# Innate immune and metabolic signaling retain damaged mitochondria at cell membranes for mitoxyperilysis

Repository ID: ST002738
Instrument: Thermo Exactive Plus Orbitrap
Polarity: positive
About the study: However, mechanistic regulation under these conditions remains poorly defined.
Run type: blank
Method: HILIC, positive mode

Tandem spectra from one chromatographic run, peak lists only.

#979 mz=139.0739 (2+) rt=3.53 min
1. 56.050:10
2. 57.021:20
3. 57.045:6
4. 58.029:8
5. 68.997:26
6. 70.065:4
7. 79.054:4
8. 81.045:3
9. 93.070:8
10. 95.086:4
11. 97.065:8
12. 97.076:12
13. 98.047:100
14. 98.071:11
15. 111.008:19
16. 121.101:9
17. 122.071:11
18. 139.075:30

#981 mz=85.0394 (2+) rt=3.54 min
1. 55.286:1
2. 61.955:1
3. 64.523:1
4. 64.538:1
5. 68.050:2
6. 68.723:1
7. 70.157:1
8. 72.951:1
9. 74.750:1
10. 79.835:1
11. 85.040:100
12. 86.633:1
13. 96.042:1

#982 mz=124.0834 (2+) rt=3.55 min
1. 82.053:1
2. 83.024:1
3. 83.056:2
4. 83.060:5
5. 124.087:100

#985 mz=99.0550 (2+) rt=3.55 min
1. 54.034:1
2. 55.037:1
3. 56.050:17
4. 57.045:23
5. 58.029:30
6. 58.053:3
7. 58.065:11
8. 70.065:1
9. 71.049:1
10. 71.060:3
11. 72.044:21
12. 72.081:1
13. 81.045:3
14. 81.070:3
15. 82.048:13
16. 82.065:17
17. 95.643:1
18. 99.055:100

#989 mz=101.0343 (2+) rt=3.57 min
1. 55.055:8
2. 56.050:4
3. 57.070:29
4. 58.029:3
5. 59.061:100
6. 60.045:11
7. 84.068:2
8. 101.035:11

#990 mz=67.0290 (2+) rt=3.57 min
1. 65.039:1
2. 67.029:100

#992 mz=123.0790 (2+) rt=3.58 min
1. 57.035:2
2. 72.881:2
3. 81.070:3
4. 82.053:100
5. 89.553:2
6. 91.622:2
7. 109.087:2
8. 123.080:14
9. 142.548:2

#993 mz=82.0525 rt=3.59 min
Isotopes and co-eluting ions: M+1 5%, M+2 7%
1. 50.831:36
2. 53.675:42
3. 56.790:41
4. 63.287:46
5. 67.464:47
6. 68.430:47
7. 68.432:36
8. 68.641:44
9. 69.146:40
10. 70.633:40
11. 76.964:41
12. 82.053:100

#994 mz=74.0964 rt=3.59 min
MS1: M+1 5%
1. 56.050:2
2. 74.096:100

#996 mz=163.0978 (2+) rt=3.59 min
1. 54.034:100
2. 55.055:29
3. 57.070:73
4. 81.045:69
5. 83.085:8
6. 89.060:83
7. 95.060:6
8. 96.045:4
9. 101.096:8
10. 107.070:9
11. 113.989:4
12. 119.327:4
13. 122.071:71
14. 124.963:4
15. 136.087:9
16. 163.098:56
17. 165.712:4
18. 173.778:5

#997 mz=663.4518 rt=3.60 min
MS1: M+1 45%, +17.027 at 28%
1. 57.070:8
2. 327.077:5
3. 383.140:25
4. 439.203:75
5. 495.266:100
6. 551.329:7

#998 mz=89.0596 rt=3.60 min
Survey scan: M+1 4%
1. 58.029:23
2. 70.897:2
3. 71.069:5
4. 72.044:21
5. 89.060:100

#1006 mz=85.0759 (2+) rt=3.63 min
1. 68.049:36
2. 85.076:100

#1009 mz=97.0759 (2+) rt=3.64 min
1. 54.034:1
2. 55.055:3
3. 56.013:2
4. 56.050:25
5. 57.058:2
6. 68.050:3
7. 69.045:5
8. 69.070:1
9. 70.065:9
10. 79.054:1
11. 80.049:6
12. 82.053:3
13. 97.076:100

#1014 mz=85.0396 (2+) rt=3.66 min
1. 68.050:1
2. 85.040:100

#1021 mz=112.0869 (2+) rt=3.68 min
1. 53.998:1
2. 54.034:3
3. 56.050:3
4. 59.061:3
5. 68.050:4
6. 69.070:1
7. 70.053:8
8. 70.065:14
9. 71.024:5
10. 71.037:9
11. 71.060:10
12. 84.056:2
13. 84.081:1
14. 85.076:4
15. 94.065:1
16. 95.024:3
17. 95.060:6
18. 112.087:100

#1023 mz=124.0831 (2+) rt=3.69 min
1. 56.050:1
2. 81.045:1
3. 82.053:1
4. 83.024:1
5. 83.056:2
6. 83.060:5
7. 97.076:1
8. 124.087:100

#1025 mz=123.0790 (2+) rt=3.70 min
1. 82.053:100
2. 123.079:5

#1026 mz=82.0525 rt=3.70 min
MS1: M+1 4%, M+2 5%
1. 54.034:37
2. 55.038:76
3. 57.987:8
4. 64.997:8
5. 66.015:8
6. 67.042:11
7. 82.053:100

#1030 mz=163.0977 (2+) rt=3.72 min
1. 54.034:100
2. 55.055:18
3. 57.070:44
4. 81.045:72
5. 82.052:4
6. 83.086:3
7. 89.060:34
8. 101.096:4
9. 107.070:8
10. 122.071:57
11. 123.079:2
12. 131.734:2
13. 136.087:3
14. 163.098:40

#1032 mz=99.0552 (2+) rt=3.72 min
1. 54.034:1
2. 55.037:3
3. 56.050:16
4. 57.045:24
5. 58.029:30
6. 58.053:3
7. 58.065:11
8. 71.049:1
9. 71.060:4
10. 72.044:13
11. 79.054:2
12. 81.045:1
13. 81.070:6
14. 82.048:11
15. 82.065:17
16. 91.620:1
17. 91.623:2
18. 99.055:100

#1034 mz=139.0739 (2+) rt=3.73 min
1. 55.054:4
2. 56.050:5
3. 57.021:19
4. 58.029:10
5. 68.997:17
6. 69.070:6
7. 81.045:5
8. 81.070:4
9. 93.070:8
10. 95.085:5
11. 97.065:10
12. 97.076:6
13. 98.047:100
14. 98.071:10
15. 111.008:14
16. 121.101:7
17. 122.071:10
18. 139.075:30

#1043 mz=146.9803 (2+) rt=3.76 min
1. 64.927:14
2. 105.954:4
3. 123.964:100

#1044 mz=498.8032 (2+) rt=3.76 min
1. 81.070:13
2. 84.081:16
3. 102.091:6
4. 115.039:7
5. 123.117:48
6. 159.065:19
7. 166.159:6
8. 184.133:12
9. 202.107:38
10. 216.123:100
11. 242.138:5
12. 245.149:6
13. 284.185:16
14. 284.683:23
15. 285.181:12
16. 291.193:6
17. 298.201:5
18. 485.286:11

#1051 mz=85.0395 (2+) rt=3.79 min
1. 54.483:1
2. 57.045:1
3. 68.050:3
4. 85.040:100

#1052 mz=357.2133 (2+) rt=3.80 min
1. 81.070:17
2. 84.081:10
3. 99.044:11
4. 102.091:7
5. 115.039:15
6. 123.117:56
7. 140.143:8
8. 143.094:74
9. 143.596:7
10. 156.102:8
11. 159.065:34
12. 176.092:8
13. 184.133:13
14. 202.107:50
15. 216.123:100
16. 250.154:26
17. 324.216:10
18. 416.227:13

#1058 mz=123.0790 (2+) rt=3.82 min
1. 81.070:6
2. 82.053:100
3. 123.080:55

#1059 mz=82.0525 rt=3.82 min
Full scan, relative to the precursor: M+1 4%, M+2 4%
1. 54.034:49
2. 55.038:67
3. 55.900:8
4. 67.029:7
5. 82.053:100

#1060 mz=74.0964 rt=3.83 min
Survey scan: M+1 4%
1. 56.050:1
2. 74.096:100

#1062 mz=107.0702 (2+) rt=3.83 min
1. 63.044:6
2. 64.656:2
3. 66.034:48
4. 70.124:3
5. 71.550:2
6. 79.054:16
7. 84.086:2
8. 89.060:100
9. 91.054:32
10. 105.070:16
11. 109.065:3
12. 114.735:3
13. 119.060:11

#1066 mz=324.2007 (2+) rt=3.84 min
1. 73.065:8
2. 87.044:22
3. 101.060:31
4. 251.070:24
5. 252.073:100
6. 292.104:3

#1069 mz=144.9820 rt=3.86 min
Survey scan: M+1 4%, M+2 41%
1. 62.929:13
2. 89.060:3
3. 103.955:4
4. 121.966:100
5. 144.982:2

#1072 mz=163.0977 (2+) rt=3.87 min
1. 54.034:93
2. 55.055:35
3. 57.070:67
4. 81.045:81
5. 83.085:6
6. 89.060:83
7. 91.623:5
8. 101.096:18
9. 107.049:18
10. 107.070:8
11. 107.085:8
12. 122.071:82
13. 135.080:10
14. 136.087:9
15. 142.621:5
16. 145.101:7
17. 154.713:5
18. 163.098:100

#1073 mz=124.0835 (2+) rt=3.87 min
1. 73.839:1
2. 82.053:1
3. 83.024:2
4. 83.056:2
5. 83.060:6
6. 107.060:1
7. 124.087:100

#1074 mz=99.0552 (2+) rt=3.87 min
1. 54.034:2
2. 55.018:8
3. 55.037:2
4. 55.055:1
5. 56.050:17
6. 57.045:25
7. 58.029:32
8. 58.053:3
9. 58.065:12
10. 71.049:4
11. 71.060:3
12. 72.044:17
13. 81.045:2
14. 81.070:4
15. 82.042:2
16. 82.048:12
17. 82.065:18
18. 99.055:100

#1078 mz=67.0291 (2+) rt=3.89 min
1. 65.039:1
2. 67.029:100

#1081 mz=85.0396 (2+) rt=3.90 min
1. 57.045:1
2. 58.065:1
3. 67.054:1
4. 68.050:2
5. 85.040:100
6. 91.623:1

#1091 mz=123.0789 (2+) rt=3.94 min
1. 54.162:1
2. 67.054:1
3. 74.783:1
4. 81.070:5
5. 82.053:24
6. 91.131:1
7. 95.085:3
8. 95.578:1
9. 123.080:100
10. 137.023:1

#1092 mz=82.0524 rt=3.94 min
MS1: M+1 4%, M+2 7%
1. 55.038:100
2. 82.053:83

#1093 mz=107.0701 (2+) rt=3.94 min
1. 56.050:3
2. 63.044:2
3. 66.034:100
4. 79.054:15
5. 80.049:6
6. 89.060:44
7. 91.054:22
8. 105.070:7
9. 109.065:5
10. 119.060:8

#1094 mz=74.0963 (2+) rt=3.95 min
1. 56.050:2
2. 74.096:100

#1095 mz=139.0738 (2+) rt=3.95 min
1. 55.055:9
2. 57.021:19
3. 57.070:6
4. 58.029:6
5. 68.997:18
6. 69.070:7
7. 79.054:6
8. 93.070:30
9. 95.085:16
10. 97.065:54
11. 97.076:10
12. 98.047:97
13. 98.071:12
14. 111.008:15
15. 111.080:14
16. 121.101:82
17. 122.071:10
18. 139.075:100

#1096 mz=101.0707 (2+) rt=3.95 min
1. 53.003:3
2. 55.055:13
3. 56.050:5
4. 57.034:4
5. 57.070:48
6. 58.029:2
7. 59.061:100
8. 60.045:11
9. 101.071:15

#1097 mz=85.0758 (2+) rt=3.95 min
1. 56.050:8
2. 57.045:12
3. 58.065:9
4. 67.054:19
5. 68.050:35
6. 85.076:100

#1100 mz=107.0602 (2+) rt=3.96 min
1. 63.044:3
2. 66.034:100
3. 79.054:11
4. 80.049:3
5. 89.060:39
6. 91.054:20
7. 105.070:8
8. 107.060:23
9. 109.065:4
10. 119.061:8

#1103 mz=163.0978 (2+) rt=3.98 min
1. 54.034:45
2. 55.055:37
3. 57.070:87
4. 81.045:38
5. 83.086:9
6. 89.060:100
7. 91.622:7
8. 101.096:21
9. 107.049:19
10. 107.070:10
11. 107.085:7
12. 121.101:18
13. 122.071:50
14. 135.081:10
15. 145.102:6
16. 149.359:5
17. 157.962:5
18. 163.098:67

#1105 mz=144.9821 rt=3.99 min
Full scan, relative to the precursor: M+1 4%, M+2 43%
1. 57.070:2
2. 62.929:14
3. 89.060:3
4. 103.955:4
5. 121.966:100
6. 144.982:2

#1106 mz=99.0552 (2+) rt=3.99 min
1. 53.039:1
2. 54.034:2
3. 55.037:2
4. 56.050:22
5. 57.034:4
6. 57.045:24
7. 58.029:29
8. 58.053:2
9. 58.065:13
10. 67.054:2
11. 71.049:7
12. 71.060:3
13. 72.044:19
14. 79.054:3
15. 81.070:8
16. 82.048:11
17. 82.065:25
18. 99.055:100

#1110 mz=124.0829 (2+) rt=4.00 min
1. 82.053:31
2. 83.024:31
3. 83.056:43
4. 83.060:100

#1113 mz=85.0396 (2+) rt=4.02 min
1. 67.054:2
2. 68.050:2
3. 85.040:100

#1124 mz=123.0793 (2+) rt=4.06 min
1. 67.054:3
2. 81.070:10
3. 82.053:69
4. 95.086:4
5. 123.080:100

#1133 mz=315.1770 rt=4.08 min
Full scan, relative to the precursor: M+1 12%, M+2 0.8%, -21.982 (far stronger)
1. 255.156:5
2. 315.177:100

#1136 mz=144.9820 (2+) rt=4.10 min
1. 62.929:13
2. 89.060:2
3. 103.955:4
4. 121.966:100
5. 144.982:3

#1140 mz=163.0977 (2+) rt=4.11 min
1. 54.034:100
2. 55.055:7
3. 57.070:19
4. 59.049:8
5. 81.045:82
6. 82.053:4
7. 89.060:14
8. 91.621:2
9. 95.060:2
10. 101.096:4
11. 105.034:8
12. 107.070:3
13. 107.085:3
14. 122.071:67
15. 123.079:4
16. 136.087:7
17. 140.082:6
18. 163.098:40

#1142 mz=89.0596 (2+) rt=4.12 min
1. 52.847:4
2. 53.866:3
3. 57.203:3
4. 58.029:23
5. 59.688:4
6. 71.069:6
7. 71.146:3
8. 72.044:19
9. 76.564:4
10. 89.060:100
11. 91.621:6
12. 102.258:3
13. 102.648:3

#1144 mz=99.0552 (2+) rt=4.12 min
1. 54.034:2
2. 55.038:3
3. 56.050:16
4. 57.034:3
5. 57.045:23
6. 58.029:30
7. 58.053:3
8. 58.065:11
9. 67.054:3
10. 71.049:5
11. 71.060:3
12. 72.044:17
13. 79.054:3
14. 81.045:2
15. 81.070:6
16. 82.048:12
17. 82.065:17
18. 99.055:100

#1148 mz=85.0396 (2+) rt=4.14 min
1. 56.050:1
2. 57.045:1
3. 58.065:1
4. 65.039:1
5. 67.054:2
6. 68.050:2
7. 85.040:100

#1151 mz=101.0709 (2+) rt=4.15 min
1. 53.003:5
2. 55.055:13
3. 56.050:5
4. 57.034:4
5. 57.070:42
6. 58.029:2
7. 59.061:100
8. 60.045:12
9. 61.029:2
10. 84.068:2

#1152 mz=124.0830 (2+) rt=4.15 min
1. 82.053:1
2. 83.024:1
3. 83.056:3
4. 83.060:5
5. 124.087:100

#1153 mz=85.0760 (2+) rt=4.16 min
1. 56.050:7
2. 57.045:8
3. 58.065:9
4. 67.054:21
5. 68.050:30
6. 85.076:100

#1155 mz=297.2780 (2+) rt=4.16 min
1. 55.055:32
2. 57.070:66
3. 67.054:33
4. 69.070:100
5. 71.086:44
6. 81.070:61
7. 83.086:97
8. 87.044:34
9. 93.070:35
10. 95.086:69
11. 97.065:32
12. 97.101:84
13. 107.086:40
14. 109.101:47
15. 111.117:36
16. 121.101:76
17. 135.117:64
18. 149.133:38

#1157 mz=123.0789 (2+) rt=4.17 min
1. 67.054:2
2. 81.070:7
3. 82.053:100
4. 95.085:3
5. 123.080:77

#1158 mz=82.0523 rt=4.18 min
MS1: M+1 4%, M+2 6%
1. 54.034:22
2. 55.038:79
3. 71.079:8
4. 72.932:9
5. 82.052:100

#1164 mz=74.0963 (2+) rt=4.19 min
1. 56.050:4
2. 74.096:100

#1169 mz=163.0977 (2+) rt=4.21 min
1. 54.034:72
2. 55.055:28
3. 57.070:100
4. 59.049:18
5. 81.045:50
6. 83.085:8
7. 87.044:8
8. 89.060:81
9. 91.622:9
10. 101.096:8
11. 107.049:18
12. 107.070:22
13. 107.086:9
14. 121.101:19
15. 122.071:60
16. 135.080:8
17. 136.087:9
18. 163.098:61

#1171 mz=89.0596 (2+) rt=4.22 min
1. 52.127:2
2. 58.029:9
3. 58.165:2
4. 67.298:2
5. 69.435:2
6. 71.069:2
7. 71.281:2
8. 72.044:12
9. 85.139:2
10. 85.157:2
11. 89.060:100
12. 91.622:3

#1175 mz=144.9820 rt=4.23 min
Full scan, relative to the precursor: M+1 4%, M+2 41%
1. 57.070:4
2. 62.929:13
3. 89.060:4
4. 103.955:5
5. 121.966:100
6. 144.982:3

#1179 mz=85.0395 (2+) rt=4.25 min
1. 57.070:1
2. 65.039:1
3. 67.054:5
4. 68.050:4
5. 85.040:100

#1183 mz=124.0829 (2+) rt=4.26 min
1. 81.045:11
2. 82.053:22
3. 83.024:16
4. 83.056:46
5. 83.060:100

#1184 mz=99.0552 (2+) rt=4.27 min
1. 55.037:2
2. 56.050:8
3. 57.034:4
4. 57.045:26
5. 58.029:37
6. 58.053:3
7. 58.065:4
8. 65.039:2
9. 67.054:10
10. 69.070:10
11. 71.049:10
12. 71.060:2
13. 72.044:19
14. 79.054:10
15. 81.070:14
16. 82.048:12
17. 82.065:7
18. 99.055:100

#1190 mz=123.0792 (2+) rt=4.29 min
1. 81.070:3
2. 82.053:100
3. 123.080:43

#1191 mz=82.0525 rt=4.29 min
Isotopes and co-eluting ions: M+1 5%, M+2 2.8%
1. 54.034:33
2. 55.037:57
3. 58.025:19
4. 64.005:21
5. 80.032:22
6. 82.053:100

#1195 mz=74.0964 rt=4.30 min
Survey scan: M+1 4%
1. 56.050:3
2. 74.096:100

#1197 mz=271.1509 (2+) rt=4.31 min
1. 55.055:4
2. 57.070:15
3. 59.049:2
4. 69.070:6
5. 71.086:9
6. 73.065:2
7. 81.070:2
8. 83.085:5
9. 85.101:4
10. 89.060:2
11. 95.085:2
12. 97.065:2
13. 97.101:3
14. 103.075:8
15. 117.091:4
16. 121.101:2
17. 169.133:5
18. 271.151:100
